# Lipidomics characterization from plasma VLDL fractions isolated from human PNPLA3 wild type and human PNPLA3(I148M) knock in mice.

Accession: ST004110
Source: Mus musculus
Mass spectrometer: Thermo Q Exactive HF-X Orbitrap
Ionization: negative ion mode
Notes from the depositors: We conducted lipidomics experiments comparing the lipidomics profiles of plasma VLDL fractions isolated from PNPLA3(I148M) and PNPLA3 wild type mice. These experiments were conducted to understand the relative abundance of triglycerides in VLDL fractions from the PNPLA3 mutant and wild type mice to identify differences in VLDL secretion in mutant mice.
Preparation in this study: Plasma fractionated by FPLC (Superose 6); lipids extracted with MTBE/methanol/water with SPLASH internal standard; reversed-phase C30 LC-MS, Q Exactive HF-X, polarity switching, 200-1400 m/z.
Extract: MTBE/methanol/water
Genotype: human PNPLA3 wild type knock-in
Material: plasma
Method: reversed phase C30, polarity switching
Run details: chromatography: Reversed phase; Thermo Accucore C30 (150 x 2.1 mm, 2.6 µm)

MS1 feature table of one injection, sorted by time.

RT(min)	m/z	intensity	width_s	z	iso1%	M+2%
7.39	602.9169	5.4e4	11	-	-	-
7.40	482.9581	1.7e5	68	-	-	-
7.40	575.8890	5.1e4	8	-	-	-
7.42	793.6304	1.1e5	30	-	-	-
7.42	548.9485	7.8e4	33	-	-	-
7.42	532.9320	5.1e4	8	-	-	-
7.43	247.7947	8.4e4	117	-	-	-
7.43	470.9132	7.1e4	70	-	-	-
7.43	219.0984	6.9e4	37	-	-	-
7.45	727.6501	8.0e4	5	-	-	-
7.45	201.0989	7.6e4	85	-	-	-
7.45	574.8191	6.9e4	9	-	-	-
7.45	590.8313	6.3e4	6	-	-	-
7.46	652.8291	1.8e5	87	-	-	-
7.46	658.8202	1.3e5	57	-	-	-
7.46	250.9805	8.3e4	10	-	-	-
7.46	570.8249	5.1e4	8	-	-	-
7.47	756.9456	5.8e4	8	-	-	-
7.49	330.1123	7.2e4	6	-	-	-
7.49	660.8177	6.0e4	19	-	-	-
7.49	544.8480	5.4e4	9	-	-	-
7.49	227.0280	5.1e4	6	-	-	-
7.50	743.5962	1.1e5	8	-	-	-
7.50	249.1167	9.5e4	23	-	-	-
7.50	249.9635	8.6e4	10	-	-	-
7.50	670.8389	8.5e4	33	-	-	-
7.50	844.9486	8.1e4	32	-	-	-
7.52	212.8818	1.0e5	9	-	-	-
7.52	542.8537	9.9e4	103	-	-	-
7.53	736.5866	9.2e4	35	-	-	-
7.53	248.8269	8.7e4	12	-	-	-
7.53	490.8590	7.2e4	4	-	-	-
7.53	372.1278	5.7e4	10	-	-	-
7.53	278.1111	5.2e4	6	-	-	-
7.55	452.9235	8.7e4	103	-	-	-
7.55	253.1447	8.7e4	31	-	-	-
7.55	688.9579	8.1e4	6	-	-	-
7.55	245.9891	7.3e4	21	-	-	-
7.55	480.9610	7.3e4	13	-	-	-
7.56	508.8694	7.2e4	32	-	-	-
7.56	503.9073	5.7e4	5	-	-	-
7.58	346.9974	7.8e4	62	-	-	-
7.58	393.9435	6.5e4	15	-	-	-
7.58	737.5832	6.4e4	14	-	-	-
7.59	249.0100	1.3e5	16	-	-	-
7.59	634.8813	1.2e5	40	-	-	-
7.59	770.9617	5.6e4	15	-	-	-
7.61	793.6306	1.0e5	27	-	-	-
7.61	598.9226	8.5e4	41	-	-	-
7.61	585.9094	7.0e4	4	-	-	-
7.64	612.8398	5.3e4	9	-	-	-
7.65	248.9369	1.2e5	6	-	-	-
7.65	250.1605	9.2e4	48	-	-	-
7.65	666.8452	7.1e4	19	-	-	-
7.67	600.9198	8.6e4	35	-	-	-
7.67	572.8225	6.8e4	11	-	-	-
7.68	616.8705	1.3e5	71	-	-	-
7.68	248.8309	1.1e5	11	-	-	-
7.68	249.9641	8.2e4	12	-	-	-
7.68	587.9072	7.0e4	7	-	-	-
7.70	838.9489	7.9e4	24	-	-	-
7.71	248.7302	1.3e5	5	-	-	-
7.71	688.7872	1.0e5	51	-	-	-
7.71	655.8294	7.6e4	4	-	-	-
7.71	317.0968	6.4e4	10	-	-	-
7.71	384.9485	6.2e4	12	-	-	-
7.72	556.8716	7.3e4	22	-	-	-
7.72	460.8918	7.0e4	11	-	-	-
7.72	399.9603	5.1e4	4	-	-	-
7.75	208.0726	9.6e4	57	-	-	-
7.75	294.9540	7.9e4	20	-	-	-
7.75	378.9326	6.7e4	28	-	-	-
7.78	727.6497	7.4e4	16	-	-	-
7.78	494.8528	5.5e4	18	-	-	-
7.80	256.9555	9.0e4	28	-	-	-
7.80	590.8328	6.5e4	11	-	-	-
7.81	519.9194	5.7e4	8	-	-	-
7.81	472.9120	5.5e4	13	-	-	-
7.83	249.1170	8.6e4	15	-	-	-
7.84	357.0643	6.7e4	8	-	-	-
7.84	530.9344	5.6e4	9	-	-	-
7.84	763.6047	5.3e4	17	-	-	-
7.86	325.1846	7.9e4	53	-	-	-
7.86	227.0283	5.8e4	6	-	-	-
7.87	249.0101	1.6e5	11	-	-	-
7.87	572.8225	6.1e4	6	-	-	-
7.89	584.8412	6.9e4	24	-	-	-
7.90	225.0059	1.2e5	45	-	-	-
7.90	737.5808	6.2e4	16	-	-	-
7.92	486.9526	6.5e4	9	-	-	-
7.93	239.0672	6.7e4	12	-	-	-
7.95	598.9224	7.4e4	11	-	-	-
7.96	353.9549	6.3e4	11	-	-	-
7.98	343.1243	7.6e4	39	-	-	-
7.98	294.9540	7.5e4	4	-	-	-
7.98	582.8824	6.3e4	7	-	-	-
7.98	346.8598	5.2e4	7	-	-	-
7.99	236.9297	9.5e4	10	-	-	-
7.99	249.9638	9.4e4	6	-	-	-
8.00	267.0680	9.9e4	25	-	-	-
8.00	245.9891	7.8e4	40	-	-	-
8.02	554.9392	7.9e4	11	-	-	-
8.03	414.9851	6.1e4	10	-	-	-
8.05	244.1140	8.5e4	36	-	-	-
8.05	210.8841	7.5e4	7	-	-	-
8.06	299.0981	7.5e4	11	-	-	-
8.06	670.8387	6.3e4	7	-	-	-
8.08	384.9486	6.6e4	17	-	-	-
8.11	372.1277	7.0e4	6	-	-	-
8.11	280.0899	6.6e4	8	-	-	-
8.12	415.9251	5.4e4	14	-	-	-
8.12	600.9193	5.1e4	5	-	-	-
8.14	372.1141	7.5e4	17	-	-	-
8.14	219.0985	6.3e4	10	-	-	-
8.14	346.8845	5.6e4	20	-	-	-
8.14	794.6340	5.1e4	8	-	-	-
8.17	243.0605	9.8e4	37	-	-	-
8.17	357.1165	7.2e4	27	-	-	-
8.18	556.8716	5.9e4	14	-	-	-
8.20	212.9106	1.6e5	4	-	-	-
8.20	249.1191	8.2e4	13	-	-	-
8.20	301.5253	6.3e4	10	-	-	-
8.20	756.9458	5.8e4	7	-	-	-
8.21	384.9487	7.2e4	9	-	-	-
8.21	632.8840	5.9e4	9	-	-	-
8.23	458.8949	8.4e4	60	-	-	-
8.24	773.6427	9.6e4	13	-	-	-
8.25	304.9146	7.0e4	9	-	-	-
8.25	230.0414	6.8e4	21	-	-	-
8.27	548.8832	5.8e4	15	-	-	-
8.28	838.9489	7.1e4	13	-	-	-
8.30	212.9649	7.4e4	31	-	-	-
8.31	456.8988	6.6e4	5	-	-	-
8.31	688.7865	6.1e4	9	-	-	-
8.34	212.9790	1.1e5	90	-	-	-
8.34	284.9429	5.8e4	6	-	-	-
8.36	210.8839	1.8e5	5	-	-	-
8.36	424.8889	1.1e5	14	-	-	-
8.36	253.1449	6.8e4	18	-	-	-
8.36	743.5957	6.8e4	7	-	-	-
8.36	235.9192	6.5e4	7	-	-	-
8.36	668.8420	6.3e4	12	-	-	-
8.36	231.0485	5.4e4	20	-	-	-
8.37	506.8718	5.2e4	14	-	-	-
8.39	303.9142	2.1e5	10	-	-	-
8.39	299.9192	1.7e5	6	-	-	-
8.39	362.8760	1.2e5	5	-	-	-
8.39	371.9015	8.8e4	5	-	-	-
8.40	227.0281	5.9e4	5	-	-	-
8.42	396.8918	5.9e4	41	-	-	-
8.43	248.8296	9.9e4	62	-	-	-
8.45	242.1766	1.4e5	9	-	-	-
8.45	844.9486	6.9e4	16	-	-	-
8.46	588.8361	8.1e4	10	-	-	-
8.46	573.8917	7.5e4	16	-	-	-
8.48	452.9233	1.0e5	50	-	-	-
8.48	346.9973	8.6e4	48	-	-	-
8.48	415.9246	6.8e4	8	-	-	-
8.49	251.0917	1.1e5	90	-	-	-
8.49	378.9326	6.4e4	19	-	-	-
8.51	492.8564	7.2e4	15	-	-	-
8.51	548.9478	7.0e4	4	-	-	-
8.52	367.1355	5.6e4	16	-	-	-
8.54	225.0036	1.2e5	18	-	-	-
8.55	250.9806	1.0e5	15	-	-	-
8.55	534.9317	9.2e4	27	-	-	-
8.55	256.9555	7.8e4	18	-	-	-
8.55	219.0985	7.7e4	6	-	-	-
8.55	253.1448	7.0e4	19	-	-	-
8.55	353.9549	7.0e4	15	-	-	-
8.56	227.0279	6.1e4	13	-	-	-
8.56	632.8827	5.6e4	8	-	-	-
8.62	359.1082	9.1e4	134	-	-	-
8.62	362.9417	7.5e4	16	-	-	-
8.62	317.0968	6.7e4	9	-	-	-
8.62	773.6423	5.7e4	15	-	-	-
8.64	688.9579	6.9e4	25	-	-	-
8.64	376.0682	6.1e4	12	-	-	-
8.65	236.9299	8.6e4	18	-	-	-
8.65	610.8435	7.1e4	12	-	-	-
8.65	844.9493	7.0e4	7	-	-	-
8.67	262.9897	9.1e4	77	-	-	-
8.68	248.7299	1.5e5	14	-	-	-
8.68	343.1243	9.8e4	27	-	-	-
8.68	248.8267	9.5e4	14	-	-	-
8.70	586.8379	6.8e4	4	-	-	-
8.71	325.1843	8.1e4	7	-	-	-
8.73	576.8828	6.9e4	34	-	-	-
8.73	540.9241	5.8e4	11	-	-	-
8.74	237.0757	6.2e4	4	-	-	-
8.74	304.9146	5.7e4	15	-	-	-
8.76	267.0680	7.0e4	21	-	-	-
8.79	201.0989	8.3e4	38	-	-	-
8.80	230.0414	6.9e4	39	-	-	-
8.82	294.9540	6.8e4	35	-	-	-
8.82	384.9485	5.7e4	16	-	-	-
8.83	490.8588	5.3e4	9	-	-	-
8.85	414.9853	6.1e4	8	-	-	-
8.85	735.5826	5.7e4	6	-	-	-
8.86	249.0144	9.0e4	5	-	-	-
8.87	838.9491	1.1e5	6	-	-	-
8.87	634.8816	8.3e4	28	-	-	-
8.87	610.8430	7.7e4	37	-	-	-
8.87	212.9649	6.7e4	20	-	-	-
8.87	357.1168	6.6e4	18	-	-	-
8.90	372.1275	5.1e4	17	-	-	-
8.93	325.1845	9.0e4	79	-	-	-
8.93	500.9065	8.3e4	42	-	-	-
8.93	590.8985	5.9e4	29	-	-	-
8.95	245.9890	8.3e4	7	-	-	-
8.95	688.9577	5.3e4	7	-	-	-
8.96	301.5253	6.1e4	18	-	-	-
8.98	542.8530	5.6e4	6	-	-	-
9.01	249.9639	7.5e4	6	-	-	-
9.02	236.9299	6.3e4	9	-	-	-
9.02	415.9253	6.0e4	8	-	-	-
9.04	534.9313	5.2e4	10	-	-	-
9.05	376.0679	7.7e4	19	-	-	-
9.05	256.9556	7.5e4	12	-	-	-
9.05	466.9449	6.1e4	5	-	-	-
9.08	658.8198	7.8e4	27	-	-	-
9.10	285.9094	5.1e4	6	-	-	-
9.11	330.1119	7.3e4	21	-	-	-
9.14	231.0483	6.7e4	23	-	-	-
9.14	838.9488	6.3e4	8	-	-	-
9.16	304.9145	7.5e4	18	-	-	-
9.17	267.0680	7.6e4	14	-	-	-
9.17	458.8948	6.7e4	15	-	-	-
9.17	396.8917	5.8e4	7	-	-	-
9.18	424.8889	7.7e4	25	-	-	-
9.18	294.9541	7.6e4	14	-	-	-
9.18	212.9649	7.0e4	18	-	-	-
9.20	243.0605	8.6e4	22	-	-	-
9.20	756.9457	5.5e4	11	-	-	-
9.21	247.7947	8.0e4	14	-	-	-
9.23	369.8788	8.0e4	26	-	-	-
9.24	210.8840	9.0e4	6	-	-	-
9.24	249.1176	8.9e4	73	-	-	-
9.24	616.8705	7.2e4	23	-	-	-
9.24	301.5250	7.0e4	12	-	-	-
9.24	534.9322	5.6e4	6	-	-	-
9.27	249.2141	1.0e5	16	-	-	-
9.27	362.9412	8.7e4	24	-	-	-
9.27	253.1449	6.8e4	25	-	-	-
9.29	472.9362	6.7e4	4	-	-	-
9.32	248.7299	1.2e5	17	-	-	-
9.32	330.1119	8.5e4	17	-	-	-
9.32	372.1273	5.7e4	12	-	-	-
9.33	225.0067	1.4e5	73	-	-	-
9.33	248.9368	9.9e4	10	-	-	-
9.35	249.9639	9.8e4	11	-	-	-
9.35	471.9434	6.8e4	4	-	-	-
9.35	245.9890	6.4e4	12	-	-	-
9.36	582.8824	6.7e4	26	-	-	-
9.36	621.8678	5.5e4	6	-	-	-
9.38	376.0680	5.7e4	10	-	-	-
9.39	247.7949	8.5e4	27	-	-	-
9.39	244.1140	8.2e4	32	-	-	-
9.39	253.1448	6.3e4	7	-	-	-
9.41	838.9483	9.2e4	12	-	-	-
9.41	249.2195	6.7e4	12	-	-	-
9.41	249.0144	6.0e4	7	-	-	-
9.41	638.8136	5.9e4	18	-	-	-
9.44	814.6019	6.9e4	14	-	-	-
9.45	357.1167	7.6e4	24	-	-	-
9.45	480.9604	5.9e4	7	-	-	-
9.47	249.1197	7.9e4	36	-	-	-
9.47	472.9359	7.4e4	6	-	-	-
9.48	346.9977	7.2e4	13	-	-	-
9.49	658.8199	7.0e4	9	-	-	-
9.52	367.1351	6.4e4	15	-	-	-
9.54	248.7300	1.3e5	27	-	-	-
9.54	248.8274	9.1e4	13	-	-	-
9.54	384.9486	7.8e4	41	-	-	-
9.54	458.8946	7.1e4	12	-	-	-
9.54	294.9541	6.8e4	34	-	-	-
9.55	262.9897	1.2e5	24	-	-	-
9.55	236.9297	1.1e5	25	-	-	-
9.55	243.0605	8.3e4	40	-	-	-
9.55	372.1272	6.3e4	19	-	-	-
9.57	640.8102	8.1e4	18	-	-	-
9.57	582.9089	6.9e4	12	-	-	-
9.57	456.8978	6.5e4	10	-	-	-
9.58	250.9807	8.5e4	10	-	-	-
9.58	353.9548	8.2e4	49	-	-	-
9.58	212.9649	6.2e4	9	-	-	-
9.58	576.8830	5.6e4	7	-	-	-
9.58	210.8839	5.5e4	7	-	-	-
9.60	209.1542	6.7e4	13	-	-	-
9.61	267.0680	8.2e4	31	-	-	-
9.61	304.9145	6.8e4	8	-	-	-
9.66	285.9095	7.7e4	11	-	-	-
9.67	330.1120	6.3e4	13	-	-	-
9.69	586.8382	9.4e4	7	-	-	-
9.69	472.9360	9.3e4	10	-	-	-
9.69	534.9320	8.1e4	14	-	-	-
9.69	201.0989	7.8e4	29	-	-	-
9.69	550.9451	7.0e4	35	-	-	-
9.69	590.8974	6.0e4	8	-	-	-
9.69	443.1514	5.3e4	10	-	-	-
9.69	573.8910	5.1e4	6	-	-	-
9.72	237.0757	9.4e4	20	-	-	-
9.72	236.9290	6.9e4	9	-	-	-
9.73	280.0899	8.2e4	10	-	-	-
9.73	299.0981	6.7e4	64	-	-	-
9.73	253.1450	6.6e4	6	-	-	-
9.75	610.8427	8.0e4	11	-	-	-
9.76	552.9426	8.2e4	9	-	-	-
9.76	304.9144	7.1e4	5	-	-	-
9.76	369.1033	5.5e4	7	-	-	-
9.80	210.8839	1.1e5	16	-	-	-
9.80	212.8818	9.2e4	5	-	-	-
9.80	424.8887	8.7e4	18	-	-	-
9.80	235.9193	7.4e4	20	-	-	-
9.80	642.8070	6.6e4	8	-	-	-
9.80	466.9446	6.2e4	7	-	-	-
9.80	471.9435	5.0e4	11	-	-	-
9.82	492.8559	7.4e4	8	-	-	-
9.83	249.2138	1.1e5	25	-	-	-
9.83	590.8985	7.5e4	11	-	-	-
9.83	231.0483	6.8e4	7	-	-	-
9.83	540.9243	5.1e4	12	-	-	-
9.85	735.5820	5.3e4	5	-	-	-
9.86	500.9067	7.8e4	16	-	-	-
9.86	514.9216	5.9e4	10	-	-	-
9.88	248.8265	9.3e4	28	-	-	-
9.91	343.1243	9.1e4	33	-	-	-
9.92	290.1196	5.4e4	5	-	-	-
9.92	349.8742	5.3e4	5	-	-	-
9.95	249.0100	1.0e5	15	-	-	-
9.95	372.1277	8.0e4	10	-	-	-
9.95	668.8420	5.3e4	6	-	-	-
9.97	301.5264	6.1e4	8	-	-	-
9.97	602.8531	5.9e4	10	-	-	-
9.98	245.9891	6.9e4	19	-	-	-
10.00	262.9896	9.0e4	57	-	-	-
10.00	353.9550	6.7e4	11	-	-	-
10.03	640.8103	8.0e4	9	-	-	-
10.03	376.0680	8.0e4	21	-	-	-
10.03	393.9439	5.7e4	7	-	-	-
10.06	267.0680	8.2e4	25	-	-	-
10.06	256.9556	7.8e4	4	-	-	-
10.08	249.1175	1.0e5	76	-	-	-
10.08	538.9267	9.1e4	32	-	-	-
10.08	424.8885	9.0e4	16	-	-	-
10.08	212.8818	7.2e4	4	-	-	-
10.10	285.9091	7.7e4	4	-	-	-
10.10	210.8838	7.4e4	13	-	-	-
10.10	466.9447	6.8e4	8	-	-	-
10.10	362.9416	6.4e4	7	-	-	-
10.10	514.9215	6.0e4	7	-	-	-
10.11	236.9299	1.0e5	27	-	-	-
10.11	472.9362	8.1e4	30	-	-	-
10.13	236.1058	5.7e4	7	-	-	-
10.14	838.9487	9.0e4	65	-	-	-
10.14	369.1032	6.1e4	6	-	-	-
10.14	616.8702	5.1e4	11	-	-	-
10.16	304.9144	5.9e4	10	-	-	-
10.17	208.0726	9.2e4	19	-	-	-
10.17	317.0967	5.4e4	6	-	-	-
10.19	212.9649	5.5e4	20	-	-	-
10.20	225.0065	1.3e5	57	-	-	-
10.20	250.1604	1.1e5	84	-	-	-
10.20	346.9973	9.9e4	32	-	-	-
10.20	550.9454	7.5e4	23	-	-	-
10.22	703.5914	5.3e4	6	-	-	-
10.23	747.6179	1.2e5	44	-	-	-
10.23	769.5725	1.2e5	46	-	-	-
10.26	642.8071	6.0e4	27	-	-	-
10.26	586.8367	5.1e4	5	-	-	-
10.28	369.8786	7.0e4	11	-	-	-
10.28	237.0756	6.2e4	11	-	-	-
10.29	359.1083	1.2e5	25	-	-	-
10.29	770.5757	7.0e4	8	-	-	-
10.29	602.8531	6.5e4	10	-	-	-
10.31	253.1448	7.3e4	7	-	-	-
10.31	357.0646	6.4e4	12	-	-	-
10.31	467.9488	5.7e4	7	-	-	-
10.32	249.9641	8.2e4	8	-	-	-
10.32	367.1351	7.2e4	13	-	-	-
10.32	756.9458	6.8e4	9	-	-	-
10.32	844.9480	6.6e4	6	-	-	-
10.32	249.9623	5.6e4	8	-	-	-
10.34	590.8979	6.1e4	19	-	-	-
10.34	393.9429	5.5e4	7	-	-	-
10.35	652.8287	7.0e4	10	-	-	-
10.35	353.9548	5.5e4	17	-	-	-
10.36	267.0680	8.3e4	16	-	-	-
10.36	248.7320	7.3e4	7	-	-	-
10.36	840.9461	5.6e4	10	-	-	-
10.41	582.9089	8.4e4	46	-	-	-
10.41	325.1845	7.7e4	41	-	-	-
10.41	681.6162	7.6e4	9	-	-	-
10.41	425.4008	5.7e4	7	-	-	-
10.44	236.9297	1.5e5	9	-	-	-
10.44	250.9806	1.2e5	37	-	-	-
10.44	472.9360	8.5e4	20	-	-	-
10.44	285.9091	8.5e4	11	-	-	-
10.45	550.9455	9.0e4	39	-	-	-
10.45	726.6458	8.0e4	38	-	-	-
